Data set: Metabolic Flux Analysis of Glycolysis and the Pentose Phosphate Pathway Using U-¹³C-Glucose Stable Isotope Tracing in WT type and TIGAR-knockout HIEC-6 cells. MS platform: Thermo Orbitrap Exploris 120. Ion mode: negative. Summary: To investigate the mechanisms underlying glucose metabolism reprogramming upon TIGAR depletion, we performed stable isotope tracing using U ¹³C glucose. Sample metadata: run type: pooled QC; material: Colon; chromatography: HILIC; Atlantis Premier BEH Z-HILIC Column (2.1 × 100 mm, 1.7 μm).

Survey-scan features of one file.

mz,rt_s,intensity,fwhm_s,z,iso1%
458.0994,138,2.8e4,8,-,-
558.1010,138,2.8e4,4,-,-
600.0858,138,2.4e4,4,-,-
776.2091,138,2.4e4,6,-,-
790.1625,138,2.3e4,3,1,69
789.1660,138,2.3e4,6,-,-
517.0842,138,2.1e4,7,-,-
623.1322,139,6.2e4,4,-,-
640.1045,139,4.1e4,4,-,-
639.1072,139,2.7e4,5,-,-
871.1682,139,2.3e4,3,1,74
471.0535,140,3.2e4,4,1,45
470.0552,140,3.1e4,5,-,-
706.1326,140,3.0e4,3,1,35
553.0572,140,4.4e4,5,1,41
552.0588,141,3.5e4,4,-,-
481.9828,142,4.2e4,5,-,-
480.9850,142,2.6e4,5,-,-
399.9798,142,2.6e4,6,-,-
412.9574,144,2.1e4,3,-,-
484.0311,146,3.0e4,3,-,-
454.9694,146,9.4e4,3,1,20
401.0284,146,2.8e4,8,-,-
624.1297,146,2.6e4,7,1,41
462.0488,146,2.5e4,5,-,-
542.1269,147,4.1e4,5,1,47
541.1288,147,3.7e4,6,-,-
399.1044,147,3.0e4,5,-,-
615.1256,147,3.0e4,2,1,36
535.0474,147,2.8e4,3,-,-
474.0280,147,2.2e4,3,-,-
533.1212,147,9.8e4,4,1,26
460.1237,147,8.1e4,4,1,35
613.2006,147,7.2e4,4,1,49
472.1018,147,6.7e4,5,-,-
612.2021,147,6.4e4,3,-,-
699.1520,147,3.6e4,3,1,65
452.0464,147,3.5e4,3,-,-
695.2004,147,2.6e4,4,1,41
447.1697,147,2.6e4,4,-,-
